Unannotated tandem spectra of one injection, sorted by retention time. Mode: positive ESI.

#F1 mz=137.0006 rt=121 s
(69.989,47)
(76.998,79)
(77.986,201)
(86.005,477)
(86.991,508)
(88.001,46)
(88.990,42)
(91.049,49)
(93.867,64)
(95.008,1000)
(95.049,92)
(95.998,594)
(96.999,100)
(99.974,47)
(104.015,601)
(105.006,48)
(107.001,84)
(107.046,42)
(108.011,84)
(116.003,164)
(120.964,99)
(125.008,82)

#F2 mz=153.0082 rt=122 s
(72.941,57)
(78.996,417)
(79.019,152)
(88.991,116)
(90.980,55)
(97.007,1000)
(101.013,246)
(104.957,46)
(104.994,182)
(106.980,55)
(108.989,225)
(110.019,269)
(118.016,133)
(122.968,60)
(125.001,65)
(138.956,49)
(138.998,124)
(140.010,54)
(140.979,153)
(141.016,375)
(141.987,221)
(150.964,62)

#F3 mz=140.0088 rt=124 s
(76.963,136)
(78.994,1000)
(88.992,530)
(92.987,83)
(97.007,728)
(99.002,745)
(109.946,104)
(110.010,230)
(119.013,342)
(122.980,188)
(124.963,412)
(124.994,108)

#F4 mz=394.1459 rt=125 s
(105.032,45)
(186.052,94)
(188.067,39)
(192.065,39)
(193.076,53)
(200.070,67)
(205.075,35)
(216.102,273)
(234.113,164)
(236.093,47)
(261.100,37)
(264.088,129)
(264.122,81)
(306.134,1000)
(307.138,106)
(309.121,220)
(310.137,72)
(334.128,181)
(335.128,66)
(352.140,480)
(353.145,97)
(394.151,473)

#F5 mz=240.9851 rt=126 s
(71.953,61)
(84.959,1000)
(95.005,39)
(102.953,52)
(102.971,315)
(120.977,71)
(132.082,36)
(133.033,35)
(138.995,43)
(147.045,43)
(147.950,34)
(152.986,62)
(154.969,34)
(162.975,214)
(163.040,36)
(165.006,32)
(180.906,32)
(180.984,260)
(181.981,30)
(195.079,39)
(198.996,103)
(199.991,39)

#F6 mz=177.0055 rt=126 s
(76.997,71)
(77.989,77)
(86.004,176)
(86.996,122)
(91.054,46)
(95.009,1000)
(96.007,206)
(97.004,49)
(104.014,377)
(105.012,101)
(107.992,42)
(108.993,61)
(116.005,175)
(117.003,116)
(118.000,62)
(125.010,73)
(126.009,95)
(146.008,47)
(147.005,40)
(174.987,44)

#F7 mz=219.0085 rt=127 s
(78.996,55)
(80.992,70)
(97.009,125)
(98.995,32)
(108.010,51)
(108.955,49)
(120.974,33)
(125.971,120)
(126.970,31)
(128.003,48)
(140.996,242)
(143.982,336)
(145.978,92)
(158.974,60)
(159.006,1000)
(159.207,54)
(163.985,45)
(164.027,36)
(168.954,46)
(176.963,71)
(200.998,85)
(219.008,74)

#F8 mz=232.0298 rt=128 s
(90.944,206)
(105.916,276)
(108.957,211)
(117.915,260)
(120.942,297)
(128.063,296)
(131.051,324)
(132.055,208)
(137.053,214)
(138.954,216)
(149.063,190)
(150.949,878)
(153.940,289)
(165.055,194)
(168.960,1000)
(174.065,561)
(175.074,409)
(180.941,220)
(189.090,417)
(191.075,173)
(208.992,235)
(228.966,188)

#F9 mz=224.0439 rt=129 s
(79.019,311)
(105.044,169)
(106.071,150)
(107.969,145)
(116.028,196)
(117.069,158)
(118.951,223)
(134.978,1000)
(152.036,145)
(152.986,337)
(155.021,315)
(164.043,190)
(165.054,162)
(165.093,160)
(170.992,202)
(174.070,199)
(175.069,167)
(189.031,149)
(189.092,236)
(191.070,317)
(194.046,531)
(202.061,162)

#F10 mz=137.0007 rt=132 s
(73.981,66)
(76.998,65)
(77.986,94)
(78.015,34)
(86.003,274)
(86.993,727)
(87.996,100)
(95.008,1000)
(95.998,848)
(97.003,134)
(97.994,32)
(102.951,37)
(104.013,509)
(106.997,32)
(109.012,34)
(116.004,139)
(116.994,35)
(120.966,67)
(125.009,161)

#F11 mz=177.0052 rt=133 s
(76.998,71)
(77.987,61)
(86.003,315)
(86.998,154)
(87.999,114)
(95.009,1000)
(96.007,293)
(97.003,127)
(104.013,503)
(105.010,140)
(107.000,34)
(108.997,35)
(116.005,267)
(117.002,152)
(118.000,36)
(125.012,141)
(126.009,109)
(146.007,63)
(147.005,87)
(158.993,34)

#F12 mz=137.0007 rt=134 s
(77.001,85)
(77.987,336)
(86.003,209)
(86.992,929)
(87.992,78)
(95.008,961)
(95.998,1000)
(97.004,72)
(99.004,39)
(104.012,528)
(105.007,40)
(116.005,228)
(125.164,37)

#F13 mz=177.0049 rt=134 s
(76.997,75)
(86.002,270)
(86.994,194)
(87.994,100)
(88.994,35)
(95.009,1000)
(96.005,270)
(97.003,180)
(104.013,687)
(105.012,126)
(106.997,43)
(107.998,30)
(108.994,73)
(116.005,201)
(117.003,154)
(117.999,96)
(125.011,100)
(126.010,158)
(146.008,44)
(147.003,112)
(174.985,52)

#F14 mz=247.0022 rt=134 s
(90.903,210)
(97.007,144)
(108.913,67)
(109.979,62)
(125.000,290)
(125.971,82)
(126.924,83)
(140.996,322)
(143.012,351)
(143.983,453)
(153.893,638)
(153.968,63)
(156.035,113)
(157.012,75)
(159.006,1000)
(168.918,245)
(168.991,312)
(171.904,875)
(186.928,801)
(187.002,831)
(189.918,224)
(204.939,111)

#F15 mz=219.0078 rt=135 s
(71.054,40)
(80.993,114)
(90.949,54)
(91.082,51)
(97.005,83)
(106.963,41)
(107.012,32)
(122.986,62)
(125.941,53)
(125.973,74)
(140.995,133)
(141.997,97)
(143.931,98)
(143.984,435)
(144.927,33)
(145.979,72)
(157.011,105)
(158.953,224)
(159.006,1000)
(159.954,30)
(200.971,40)

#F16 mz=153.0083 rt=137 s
(78.996,279)
(88.996,74)
(90.944,46)
(90.979,98)
(97.007,1000)
(101.012,179)
(104.995,100)
(106.976,60)
(108.989,67)
(109.008,142)
(110.018,158)
(117.984,38)
(118.015,168)
(122.971,57)
(123.006,262)
(124.979,35)
(139.002,62)
(140.978,227)
(141.017,214)
(141.987,71)
(150.958,85)

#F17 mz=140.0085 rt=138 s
(77.951,116)
(78.996,373)
(80.922,107)
(80.993,76)
(86.967,80)
(88.992,112)
(93.980,95)
(94.973,109)
(96.968,109)
(97.007,1000)
(98.003,83)
(99.002,463)
(106.955,114)
(109.013,131)
(110.011,103)
(110.990,148)
(117.006,93)
(122.991,128)
(124.964,455)
(124.990,237)
(125.953,151)
(128.955,91)

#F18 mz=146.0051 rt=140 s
(70.957,356)
(80.011,173)
(89.966,161)
(90.947,907)
(95.008,1000)
(95.999,601)
(99.007,322)
(104.015,341)
(107.950,275)
(108.957,503)
(115.976,159)
(116.007,537)
(116.908,519)
(116.977,260)
(117.911,401)
(123.987,146)
(127.979,180)
(129.920,179)
(134.917,486)
(135.921,132)
(136.916,818)
(140.886,138)

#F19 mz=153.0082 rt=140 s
(74.925,42)
(78.996,414)
(79.020,61)
(88.983,68)
(97.007,1000)
(101.012,191)
(102.946,39)
(104.958,63)
(104.996,108)
(105.989,35)
(108.993,155)
(109.009,192)
(110.018,164)
(118.014,70)
(123.008,189)
(123.976,64)
(127.003,58)
(132.010,102)
(140.978,317)
(141.015,122)
(141.987,103)
(150.962,55)

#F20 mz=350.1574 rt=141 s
(174.091,45)
(175.096,70)
(186.053,222)
(192.068,323)
(192.100,87)
(200.074,79)
(201.080,193)
(202.091,65)
(214.058,66)
(216.101,316)
(219.085,39)
(220.097,62)
(234.114,408)
(237.099,811)
(238.106,243)
(239.100,38)
(244.098,93)
(262.109,106)
(263.121,39)
(280.118,1000)
(281.123,103)
(350.162,296)

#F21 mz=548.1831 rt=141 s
(98.983,346)
(124.999,327)
(154.983,157)
(204.064,184)
(216.101,277)
(232.106,186)
(256.094,156)
(260.131,265)
(263.113,186)
(264.122,156)
(275.117,183)
(278.139,894)
(279.145,209)
(281.128,408)
(288.122,319)
(306.133,286)
(324.145,854)
(394.189,643)
(428.111,233)
(432.142,358)
(460.139,134)
(478.151,1000)

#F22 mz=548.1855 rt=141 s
(124.999,673)
(176.063,154)
(200.069,286)
(216.100,277)
(242.126,145)
(250.113,164)
(260.127,380)
(263.114,238)
(264.123,392)
(274.108,236)
(278.139,824)
(281.126,850)
(282.131,149)
(288.123,140)
(306.133,404)
(324.141,703)
(355.080,141)
(386.103,181)
(394.189,583)
(428.108,184)
(432.147,559)
(478.150,1000)

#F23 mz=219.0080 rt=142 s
(80.992,64)
(83.011,34)
(97.007,62)
(99.001,82)
(107.960,36)
(118.942,46)
(122.986,47)
(125.974,97)
(134.958,38)
(140.994,223)
(141.055,33)
(142.977,37)
(143.930,53)
(143.984,463)
(154.908,42)
(158.953,199)
(159.006,1000)
(160.014,98)
(160.908,33)
(161.993,68)
(169.070,36)
(170.993,45)

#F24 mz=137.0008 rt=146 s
(70.999,34)
(74.013,34)
(76.996,36)
(77.987,419)
(78.012,37)
(78.896,31)
(86.003,359)
(86.991,867)
(87.013,39)
(87.094,47)
(89.942,40)
(93.050,44)
(95.009,1000)
(95.998,622)
(97.004,156)
(97.998,47)
(99.007,131)
(100.982,49)
(104.013,763)
(114.024,44)
(116.006,146)
(125.013,88)

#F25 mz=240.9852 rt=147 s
(71.953,79)
(79.021,44)
(84.959,1000)
(87.930,39)
(102.969,309)
(105.069,58)
(112.962,39)
(120.960,79)
(120.982,145)
(122.983,41)
(134.980,138)
(141.017,52)
(152.987,208)
(162.909,48)
(162.976,213)
(163.949,40)
(163.977,51)
(180.984,479)
(193.970,45)
(198.995,188)
(200.002,59)
(226.081,47)

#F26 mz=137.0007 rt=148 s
(71.004,71)
(74.967,42)
(77.051,68)
(77.988,312)
(86.003,208)
(86.993,700)
(95.008,979)
(95.998,1000)
(97.004,100)
(100.985,61)
(102.952,41)
(104.015,698)
(105.007,42)
(106.997,46)
(107.990,61)
(108.009,82)
(108.994,45)
(109.989,77)
(116.002,108)
(116.996,68)
(125.010,134)
(134.984,42)

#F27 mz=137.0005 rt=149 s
(76.997,41)
(77.950,30)
(77.987,237)
(78.017,58)
(79.023,57)
(86.003,319)
(86.992,823)
(87.928,59)
(87.997,157)
(95.008,1000)
(95.090,34)
(95.999,898)
(97.006,87)
(104.014,606)
(116.004,233)
(125.009,44)

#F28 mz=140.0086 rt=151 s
(76.966,61)
(78.996,367)
(79.019,46)
(80.007,67)
(80.992,203)
(88.992,159)
(91.056,69)
(96.009,52)
(97.007,1000)
(99.003,493)
(100.997,52)
(108.987,58)
(109.004,76)
(109.956,54)
(111.909,62)
(118.999,81)
(120.019,44)
(123.978,55)
(124.965,262)
(125.001,51)
(131.997,90)
(136.967,57)

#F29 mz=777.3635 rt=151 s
(79.020,983)
(83.047,331)
(85.027,435)
(111.044,433)
(129.055,171)
(133.101,97)
(145.050,247)
(155.069,90)
(201.158,84)
(237.076,206)
(255.086,188)
(273.099,301)
(325.216,354)
(337.215,321)
(341.213,151)
(343.227,138)
(355.224,443)
(373.239,1000)
(374.243,155)
(391.247,305)
(519.302,282)
(520.300,91)

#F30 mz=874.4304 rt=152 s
(83.049,111)
(85.027,238)
(111.041,64)
(127.037,162)
(129.056,112)
(141.057,191)
(143.069,57)
(145.050,93)
(161.081,106)
(163.059,130)
(255.090,99)
(305.132,56)
(323.134,135)
(337.216,202)
(355.226,107)
(371.221,60)
(373.237,682)
(374.238,118)
(389.230,126)
(390.237,69)
(391.248,1000)
(392.248,62)

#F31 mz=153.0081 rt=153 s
(72.937,63)
(78.997,253)
(88.973,71)
(88.995,151)
(90.981,135)
(92.006,132)
(97.006,1000)
(101.015,292)
(104.995,210)
(106.972,91)
(108.971,64)
(109.010,54)
(110.022,94)
(118.016,216)
(123.009,443)
(123.983,78)
(132.013,97)
(138.994,60)
(140.979,329)
(141.013,386)
(141.987,124)
(150.964,152)

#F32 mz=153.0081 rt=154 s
(78.995,538)
(88.988,84)
(90.976,171)
(96.890,67)
(97.008,1000)
(101.012,122)
(104.958,77)
(108.989,173)
(109.009,379)
(110.019,420)
(111.002,55)
(118.019,156)
(122.967,58)
(123.008,258)
(124.979,59)
(132.008,56)
(139.002,70)
(140.980,154)
(141.015,202)
(141.982,59)
(142.986,64)
(150.964,55)

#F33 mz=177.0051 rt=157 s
(76.998,66)
(77.987,32)
(86.003,350)
(86.993,195)
(87.994,72)
(95.009,1000)
(96.007,270)
(97.004,88)
(104.013,534)
(105.011,142)
(106.999,77)
(107.994,52)
(108.997,47)
(116.005,270)
(117.002,80)
(118.001,73)
(125.010,82)
(126.009,85)
(146.007,51)
(147.009,76)

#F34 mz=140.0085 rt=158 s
(78.955,55)
(78.995,103)
(79.019,36)
(80.992,137)
(90.983,49)
(97.007,1000)
(99.003,650)
(101.998,119)
(104.958,40)
(109.134,57)
(110.010,57)
(111.996,36)
(114.958,57)
(117.013,70)
(118.979,58)
(118.996,44)
(122.968,65)
(122.988,92)
(124.963,373)
(125.002,36)
(125.972,213)

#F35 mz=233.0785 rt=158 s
(76.927,99)
(79.042,70)
(83.013,220)
(105.045,111)
(115.057,86)
(116.065,92)
(127.063,66)
(128.060,101)
(129.074,50)
(130.082,51)
(131.052,68)
(135.044,1000)
(141.073,93)
(152.947,73)
(154.941,99)
(159.082,130)
(172.957,74)
(178.100,61)
(190.974,65)
(191.032,44)
(215.066,81)
(233.079,498)

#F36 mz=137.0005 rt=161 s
(76.998,66)
(77.988,199)
(86.002,255)
(86.992,580)
(88.001,114)
(95.008,1000)
(95.998,789)
(97.005,90)
(104.013,387)
(109.893,45)
(116.005,220)
(120.961,60)
(125.011,40)

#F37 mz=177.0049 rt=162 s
(76.997,80)
(77.986,79)
(86.003,382)
(86.999,151)
(87.996,61)
(91.053,32)
(95.009,1000)
(96.005,261)
(97.004,83)
(104.014,461)
(105.012,87)
(106.012,37)
(106.999,42)
(108.993,79)
(116.006,235)
(117.003,192)
(118.000,99)
(125.011,161)
(126.009,45)
(127.005,32)
(146.008,49)
(147.004,105)

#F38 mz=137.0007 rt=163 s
(69.977,34)
(76.998,47)
(77.988,243)
(86.003,440)
(86.993,579)
(95.008,1000)
(95.948,40)
(95.998,710)
(97.001,61)
(102.954,63)
(104.013,354)
(105.008,43)
(108.014,60)
(113.105,37)
(116.005,203)

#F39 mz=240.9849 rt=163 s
(79.019,33)
(84.959,1000)
(102.969,99)
(112.969,48)
(116.972,63)
(120.981,280)
(134.984,45)
(140.139,40)
(147.940,40)
(152.990,126)
(162.976,148)
(169.977,54)
(180.984,344)
(181.998,133)
(198.996,108)
(220.867,46)

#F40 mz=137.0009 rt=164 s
(76.997,83)
(77.987,196)
(79.001,31)
(86.003,136)
(86.991,521)
(88.000,51)
(95.009,1000)
(95.998,588)
(97.000,133)
(100.981,42)
(104.014,484)
(105.942,32)
(116.006,132)
(125.012,83)

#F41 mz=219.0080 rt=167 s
(80.990,34)
(97.008,45)
(99.004,35)
(105.062,43)
(110.980,47)
(118.064,52)
(119.002,58)
(122.984,78)
(125.974,118)
(140.995,310)
(143.928,59)
(143.983,300)
(145.979,37)
(157.015,32)
(158.936,57)
(158.955,190)
(159.005,1000)
(159.193,33)
(161.090,34)
(161.990,59)
(201.004,38)
(219.011,79)

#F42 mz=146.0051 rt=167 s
(71.930,426)
(72.937,192)
(76.994,234)
(77.985,240)
(86.002,320)
(88.968,341)
(90.949,482)
(95.010,695)
(96.001,158)
(104.015,868)
(108.956,427)
(115.980,200)
(116.974,265)
(117.947,143)
(118.909,177)
(118.991,154)
(123.993,250)
(127.976,159)
(130.936,165)
(134.919,1000)
(136.916,318)
(136.957,187)

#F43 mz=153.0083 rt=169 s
(78.997,1000)
(79.017,376)
(88.973,86)
(88.997,165)
(90.979,246)
(97.008,586)
(101.011,274)
(104.994,206)
(106.967,94)
(108.990,85)
(109.011,87)
(110.021,408)
(110.981,120)
(118.018,154)
(122.971,169)
(123.979,121)
(126.998,196)
(132.015,180)
(139.002,139)
(140.980,249)
(141.015,419)
(141.987,119)

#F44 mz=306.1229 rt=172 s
(88.937,104)
(91.052,142)
(93.069,153)
(95.008,182)
(105.070,208)
(116.005,155)
(123.113,84)
(129.069,101)
(133.100,107)
(134.978,792)
(152.990,1000)
(154.986,86)
(170.999,460)
(212.992,586)
(219.107,82)
(227.182,99)
(228.112,121)
(231.003,264)
(237.116,121)
(243.111,130)
(267.116,190)
(276.122,175)

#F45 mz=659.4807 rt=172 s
(107.083,293)
(131.086,480)
(135.117,299)
(149.128,196)
(157.100,325)
(159.118,180)
(173.132,354)
(175.146,242)
(177.167,200)
(189.129,193)
(203.142,219)
(215.180,319)
(227.186,294)
(255.208,219)
(257.230,219)
(271.057,868)
(273.225,279)
(285.223,1000)
(286.220,247)
(303.235,933)
(304.237,264)
(406.182,238)

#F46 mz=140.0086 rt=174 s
(78.954,84)
(78.975,103)
(78.996,287)
(80.993,143)
(88.993,70)
(97.007,1000)
(98.999,197)
(101.992,91)
(106.952,99)
(109.960,44)
(117.010,94)
(121.952,84)
(122.945,59)
(122.965,61)
(124.962,180)
(125.003,114)
(125.975,70)
(126.997,67)
(127.952,112)

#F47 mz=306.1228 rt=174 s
(86.007,264)
(93.039,290)
(94.992,206)
(95.087,394)
(127.036,214)
(133.099,338)
(134.979,935)
(135.975,204)
(136.958,211)
(146.107,167)
(147.122,173)
(152.990,1000)
(165.093,342)
(171.000,306)
(186.926,156)
(199.145,182)
(201.122,168)
(212.991,517)
(223.124,221)
(237.122,264)
(258.113,163)
(276.120,243)

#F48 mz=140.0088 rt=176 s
(78.997,445)
(80.943,199)
(80.994,219)
(88.989,311)
(97.008,697)
(99.004,807)
(99.998,229)
(104.963,124)
(109.959,161)
(109.979,136)
(117.001,148)
(118.989,139)
(121.929,146)
(124.966,1000)
(129.966,128)

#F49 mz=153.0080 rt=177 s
(72.936,116)
(78.996,541)
(88.962,99)
(90.980,110)
(92.006,133)
(97.005,779)
(100.932,140)
(101.011,145)
(106.976,95)
(108.959,111)
(110.021,106)
(118.016,384)
(123.007,792)
(125.959,110)
(135.967,102)
(137.926,96)
(139.000,140)
(140.980,444)
(141.016,1000)
(142.993,109)
(143.968,131)
(148.991,167)

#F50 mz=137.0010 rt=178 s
(76.998,82)
(77.987,281)
(86.001,281)
(86.992,702)
(87.930,42)
(87.983,59)
(95.008,898)
(95.999,1000)
(97.004,91)
(98.004,40)
(98.983,36)
(104.013,460)
(116.005,108)
(118.981,42)

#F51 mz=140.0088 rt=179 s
(78.012,96)
(78.994,331)
(80.992,111)
(97.006,677)
(99.003,1000)
(104.961,174)
(109.015,261)
(110.007,277)
(119.014,305)
(131.997,192)

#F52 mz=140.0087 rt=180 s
(78.999,197)
(80.989,156)
(88.988,290)
(89.998,160)
(90.987,218)
(97.005,1000)
(110.010,532)
(110.990,169)
(115.006,148)
(117.011,147)
(118.993,188)
(120.987,153)
(124.964,136)
(124.982,123)
(125.955,79)
(126.961,246)
(127.950,160)
(127.986,85)
(134.940,187)
(134.955,254)

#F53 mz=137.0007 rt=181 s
(76.999,50)
(77.986,360)
(78.015,30)
(86.001,224)
(86.993,808)
(87.916,37)
(87.999,71)
(95.009,1000)
(95.999,792)
(97.006,30)
(102.968,35)
(104.014,511)
(108.010,38)
(109.009,63)
(116.005,130)
(116.990,41)
(125.008,64)

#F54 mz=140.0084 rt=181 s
(78.992,236)
(82.068,99)
(88.013,121)
(88.105,56)
(88.987,410)
(89.988,158)
(90.987,97)
(97.009,1000)
(99.003,286)
(108.971,108)
(110.999,129)
(115.021,64)
(117.013,242)
(119.016,353)
(124.964,288)
(134.958,79)
(137.952,153)

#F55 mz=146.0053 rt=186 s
(72.937,175)
(76.994,254)
(77.985,343)
(86.002,414)
(86.991,474)
(87.007,171)
(89.939,332)
(90.948,892)
(95.008,1000)
(95.998,597)
(97.009,236)
(100.938,123)
(104.014,442)
(108.964,244)
(109.960,131)
(116.060,104)
(116.913,160)
(118.925,291)
(124.987,157)
(125.009,249)
(131.082,85)
(134.917,252)

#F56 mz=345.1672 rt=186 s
(79.052,153)
(91.054,320)
(93.070,172)
(105.068,167)
(131.087,218)
(133.103,154)
(135.079,184)
(144.950,161)
(145.065,296)
(161.093,149)
(163.075,571)
(175.078,172)
(177.089,239)
(187.113,173)
(199.108,206)
(213.094,139)
(215.110,152)
(231.103,135)
(281.153,183)
(297.151,1000)
(298.148,172)
(327.163,295)

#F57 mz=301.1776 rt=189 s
(115.053,195)
(157.061,252)
(161.059,186)
(170.073,224)
(175.075,241)
(185.100,238)
(187.075,218)
(188.082,635)
(189.051,212)
(197.093,196)
(203.106,659)
(216.078,326)
(217.123,460)
(219.104,234)
(223.112,355)
(231.102,1000)
(231.138,219)
(259.136,191)
(273.187,754)
(283.168,399)
(286.044,209)
(301.181,321)

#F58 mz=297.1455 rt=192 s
(105.070,155)
(128.059,199)
(129.068,338)
(130.075,196)
(131.083,182)
(134.985,159)
(141.070,301)
(144.086,258)
(145.065,232)
(156.095,251)
(159.118,223)
(160.986,170)
(167.078,350)
(176.118,152)
(176.980,314)
(183.114,164)
(185.097,270)
(191.093,165)
(196.098,163)
(218.972,373)
(236.985,1000)
(297.146,199)

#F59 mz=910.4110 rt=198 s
(142.076,88)
(143.087,87)
(145.066,87)
(163.076,91)
(171.118,145)
(173.097,73)
(199.111,160)
(205.124,75)
(233.114,85)
(253.164,85)
(263.142,79)
(281.157,374)
(297.148,302)
(299.164,194)
(309.150,252)
(315.157,75)
(327.158,1000)
(328.160,157)
(345.170,81)
(387.180,261)
(447.208,217)
(464.233,133)

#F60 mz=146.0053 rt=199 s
(71.961,93)
(72.938,139)
(77.969,170)
(86.008,197)
(86.985,441)
(88.968,124)
(88.992,165)
(90.948,433)
(95.005,1000)
(95.996,436)
(101.907,120)
(102.944,126)
(104.014,175)
(106.976,99)
(117.970,146)
(118.907,135)
(119.923,239)
(124.925,77)
(125.010,387)
(134.922,342)
(135.928,172)
(136.920,304)

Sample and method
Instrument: Maxis II HD Bruker q-TOF
Run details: run type: standard
Study: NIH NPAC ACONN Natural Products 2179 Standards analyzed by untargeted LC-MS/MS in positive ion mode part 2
